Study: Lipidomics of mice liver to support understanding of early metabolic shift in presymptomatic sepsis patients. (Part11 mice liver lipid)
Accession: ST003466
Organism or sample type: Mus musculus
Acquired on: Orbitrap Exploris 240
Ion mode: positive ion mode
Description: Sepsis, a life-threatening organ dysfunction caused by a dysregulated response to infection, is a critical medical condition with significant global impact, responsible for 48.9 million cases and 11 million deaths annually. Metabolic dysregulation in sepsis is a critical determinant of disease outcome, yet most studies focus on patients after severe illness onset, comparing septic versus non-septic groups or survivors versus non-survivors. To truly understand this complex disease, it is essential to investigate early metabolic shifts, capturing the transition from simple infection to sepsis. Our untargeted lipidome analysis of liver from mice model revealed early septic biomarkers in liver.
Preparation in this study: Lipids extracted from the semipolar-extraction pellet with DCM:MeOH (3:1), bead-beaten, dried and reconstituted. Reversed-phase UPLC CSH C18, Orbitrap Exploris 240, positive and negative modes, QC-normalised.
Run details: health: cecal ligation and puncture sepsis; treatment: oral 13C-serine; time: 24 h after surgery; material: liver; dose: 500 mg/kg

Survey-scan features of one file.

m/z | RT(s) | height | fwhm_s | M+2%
858.527 | 420 | 7.1e5 | 8 | 40
794.568 | 420 | 7.0e5 | 9 | -
922.555 | 420 | 6.8e5 | 7 | -
988.547 | 420 | 5.5e5 | 7 | -
855.068 | 420 | 4.5e5 | 5 | -
774.568 | 420 | 2.9e5 | 10 | -
304.300 | 420 | 2.7e5 | 18 | -
861.535 | 420 | 2.5e5 | 8 | -
880.504 | 420 | 2.4e5 | 7 | -
208.400 | 420 | 1.8e5 | 7 | -
432.280 | 420 | 1.6e5 | 12 | -
521.328 | 420 | 1.3e5 | 9 | -
212.143 | 420 | 1.3e5 | 8 | -
864.526 | 421 | 3.1e5 | 7 | -
890.639 | 421 | 2.8e5 | 10 | -
765.526 | 421 | 2.7e5 | 10 | -
952.534 | 421 | 2.5e5 | 7 | -
500.748 | 421 | 2.1e5 | 5 | -
238.099 | 421 | 2.0e5 | 10 | -
520.486 | 421 | 1.6e5 | 3 | -
798.918 | 421 | 1.4e5 | 11 | -
874.492 | 421 | 3.8e5 | 8 | -
852.251 | 421 | 2.0e5 | 15 | -
232.928 | 421 | 1.8e5 | 11 | -
920.555 | 421 | 1.5e5 | 4 | -
470.369 | 421 | 1.3e5 | 12 | -
686.219 | 421 | 1.2e5 | 5 | -
792.593 | 422 | 4.0e5 | 6 | -
214.918 | 422 | 2.2e5 | 18 | -
752.522 | 422 | 2.0e5 | 10 | -
214.089 | 422 | 1.6e5 | 7 | -
587.366 | 422 | 1.3e5 | 8 | -
714.507 | 423 | 4.1e5 | 8 | -
791.745 | 423 | 2.2e5 | 5 | -
729.590 | 423 | 1.2e5 | 5 | -
750.550 | 423 | 1.2e5 | 3 | -
859.604 | 423 | 3.9e5 | 9 | -
220.935 | 423 | 1.3e5 | 10 | -
558.421 | 423 | 1.2e5 | 10 | -
361.366 | 424 | 1.2e5 | 9 | -
662.232 | 425 | 1.9e5 | 5 | -
777.233 | 427 | 1.2e5 | 7 | -
288.922 | 427 | 2.5e5 | 9 | -
350.892 | 427 | 2.4e5 | 15 | -
702.507 | 427 | 1.6e5 | 6 | -
660.491 | 428 | 1.3e5 | 8 | -
499.314 | 428 | 1.2e5 | 5 | -
282.905 | 429 | 3.0e5 | 18 | -
786.305 | 429 | 1.3e5 | 5 | -
772.292 | 429 | 6.7e5 | 6 | 60
802.323 | 429 | 1.5e5 | 3 | -
790.248 | 429 | 1.4e5 | 3 | -
371.101 | 430 | 1.8e5 | 11 | -
801.324 | 430 | 1.8e5 | 5 | -
667.176 | 430 | 1.7e5 | 5 | -
816.505 | 430 | 1.4e5 | 7 | -
865.642 | 430 | 1.8e5 | 3 | -
258.098 | 431 | 1.9e5 | 17 | -
854.567 | 432 | 1.1e6 | 3 | -
925.514 | 432 | 1.1e6 | 5 | -
371.241 | 432 | 5.5e5 | 4 | -
931.526 | 432 | 4.8e5 | 3 | -
770.511 | 432 | 3.0e5 | 3 | -
866.524 | 438 | 1.1e6 | 8 | -
410.762 | 441 | 1.1e6 | 3 | -
224.128 | 443 | 8.4e5 | 10 | -
819.573 | 443 | 5.5e5 | 7 | -
872.539 | 444 | 8.5e5 | 5 | -
818.062 | 444 | 5.9e5 | 5 | -
938.531 | 444 | 4.7e5 | 5 | -
371.240 | 445 | 5.0e5 | 5 | -
828.553 | 445 | 4.5e5 | 6 | -
482.405 | 446 | 3.3e5 | 4 | -
892.538 | 447 | 6.9e5 | 5 | -
526.431 | 447 | 2.7e5 | 5 | -
808.506 | 448 | 1.1e6 | 4 | -
960.526 | 448 | 2.8e5 | 3 | -
518.493 | 448 | 5.6e5 | 2 | -
863.626 | 448 | 5.4e5 | 3 | -
856.227 | 448 | 3.6e5 | 3 | -
910.293 | 448 | 3.2e5 | 3 | -
536.504 | 449 | 8.6e5 | 5 | -
202.149 | 449 | 5.5e5 | 3 | -
806.062 | 450 | 9.1e5 | 3 | -
831.654 | 457 | 1.3e6 | 5 | -
914.529 | 461 | 1.3e6 | 4 | -
1196.338 | 462 | 7.4e5 | 5 | -
942.529 | 463 | 9.8e5 | 5 | -
865.531 | 463 | 7.5e5 | 12 | -
820.531 | 463 | 7.4e5 | 3 | -
846.539 | 463 | 5.2e5 | 5 | -
804.555 | 464 | 7.1e5 | 12 | -
793.556 | 465 | 9.3e5 | 8 | -
360.363 | 465 | 6.0e5 | 83 | -
557.457 | 466 | 5.6e5 | 9 | -
282.905 | 466 | 3.2e5 | 5 | -
792.545 | 466 | 5.7e5 | 7 | -
389.397 | 466 | 3.4e5 | 4 | -
807.068 | 467 | 6.4e5 | 9 | -
788.548 | 467 | 5.1e5 | 8 | -
717.588 | 467 | 5.0e5 | 9 | -
830.566 | 468 | 1.2e6 | 11 | -
704.519 | 468 | 3.8e5 | 11 | -
874.556 | 468 | 1.0e6 | 12 | -
789.600 | 468 | 7.4e5 | 7 | -
783.070 | 468 | 6.9e5 | 6 | -
968.541 | 468 | 4.4e5 | 14 | -
842.567 | 469 | 1.3e6 | 9 | -
864.525 | 469 | 7.3e5 | 10 | -
796.077 | 469 | 6.4e5 | 4 | -
872.554 | 469 | 4.1e5 | 8 | -
842.639 | 469 | 3.5e5 | 11 | -
868.538 | 470 | 8.2e5 | 12 | -
814.613 | 470 | 5.3e5 | 9 | -
793.018 | 470 | 4.5e5 | 5 | -
818.558 | 470 | 3.7e5 | 8 | -
782.029 | 470 | 1.0e6 | 7 | -
224.128 | 470 | 9.9e5 | 322 | -
856.584 | 470 | 6.3e5 | 12 | -
846.457 | 470 | 5.5e5 | 10 | -
858.544 | 470 | 5.0e5 | 9 | -
795.573 | 471 | 8.9e5 | 6 | -
843.572 | 471 | 6.7e5 | 7 | -
813.610 | 472 | 1.1e6 | 7 | -
599.505 | 472 | 7.6e5 | 5 | -
716.523 | 472 | 5.7e5 | 6 | -
759.998 | 472 | 5.2e5 | 7 | -
817.554 | 472 | 8.6e5 | 8 | -
940.545 | 472 | 8.3e5 | 13 | -
824.472 | 472 | 7.4e5 | 8 | -
803.557 | 472 | 4.8e5 | 11 | -
411.770 | 472 | 4.5e5 | 12 | -
526.432 | 472 | 3.0e5 | 12 | -
779.476 | 473 | 6.4e5 | 9 | -
846.599 | 475 | 1.1e6 | 12 | -
914.447 | 475 | 2.3e5 | 3 | -
700.427 | 475 | 1.8e5 | 6 | -
870.544 | 476 | 1.2e5 | 3 | -
756.555 | 476 | 1.4e5 | 5 | -
602.447 | 476 | 1.3e5 | 9 | -
793.594 | 477 | 1.2e6 | 11 | -
274.274 | 478 | 2.2e5 | 64 | -
440.358 | 478 | 1.7e5 | 61 | -
646.473 | 478 | 1.1e5 | 4 | -
288.922 | 479 | 1.7e5 | 15 | -
361.366 | 479 | 1.5e5 | 12 | -
965.296 | 480 | 7.1e5 | 9 | -
860.615 | 480 | 5.0e5 | 11 | 30
985.331 | 480 | 4.3e5 | 8 | -
355.070 | 480 | 3.1e5 | 8 | -
938.285 | 480 | 2.8e5 | 8 | -
842.522 | 480 | 1.6e5 | 7 | -
285.010 | 480 | 1.6e5 | 7 | -
971.312 | 480 | 1.5e5 | 5 | -
553.407 | 480 | 1.3e5 | 10 | -
951.282 | 480 | 5.4e5 | 8 | -
925.173 | 480 | 4.1e5 | 5 | -
815.214 | 480 | 3.1e5 | 7 | 54
949.196 | 480 | 1.9e5 | 9 | -
350.892 | 480 | 1.6e5 | 13 | -
840.461 | 480 | 1.6e5 | 9 | -
814.573 | 480 | 1.5e5 | 7 | -
660.487 | 480 | 1.4e5 | 7 | -
890.235 | 481 | 3.8e5 | 9 | -
359.028 | 481 | 3.4e5 | 7 | -
299.062 | 481 | 3.4e5 | 8 | -
743.175 | 481 | 3.4e5 | 9 | 68
482.405 | 481 | 3.0e5 | 51 | -
925.368 | 481 | 2.6e5 | 6 | -
892.229 | 481 | 1.7e5 | 6 | -
445.120 | 481 | 1.7e5 | 7 | -
429.089 | 481 | 1.5e5 | 6 | -
300.145 | 482 | 5.9e5 | 74 | -
925.149 | 482 | 5.1e5 | 6 | -
925.392 | 482 | 4.4e5 | 8 | -
308.026 | 482 | 2.0e5 | 4 | -
432.280 | 482 | 1.5e5 | 14 | -
226.159 | 482 | 1.4e5 | 9 | -
850.250 | 482 | 9.2e5 | 8 | -
945.198 | 482 | 6.6e5 | 9 | 87
889.230 | 482 | 3.7e5 | 9 | -
939.287 | 482 | 2.8e5 | 7 | -
934.441 | 482 | 2.1e5 | 9 | -
231.070 | 482 | 1.6e5 | 6 | -
891.232 | 483 | 3.7e5 | 7 | -
925.426 | 483 | 2.4e5 | 3 | -
850.134 | 483 | 2.0e5 | 7 | -
268.978 | 483 | 1.8e5 | 8 | -
223.064 | 483 | 1.6e5 | 10 | -
227.452 | 483 | 1.2e5 | 7 | -
744.554 | 484 | 6.1e5 | 7 | -
839.627 | 484 | 4.6e5 | 7 | -
805.492 | 484 | 4.0e5 | 12 | -
770.552 | 484 | 3.5e5 | 8 | -
438.379 | 484 | 2.7e5 | 65 | -
653.124 | 484 | 2.1e5 | 7 | -
997.603 | 484 | 1.7e5 | 7 | -
232.928 | 484 | 1.6e5 | 9 | -
941.464 | 484 | 1.4e5 | 7 | -
214.090 | 484 | 1.3e5 | 11 | -
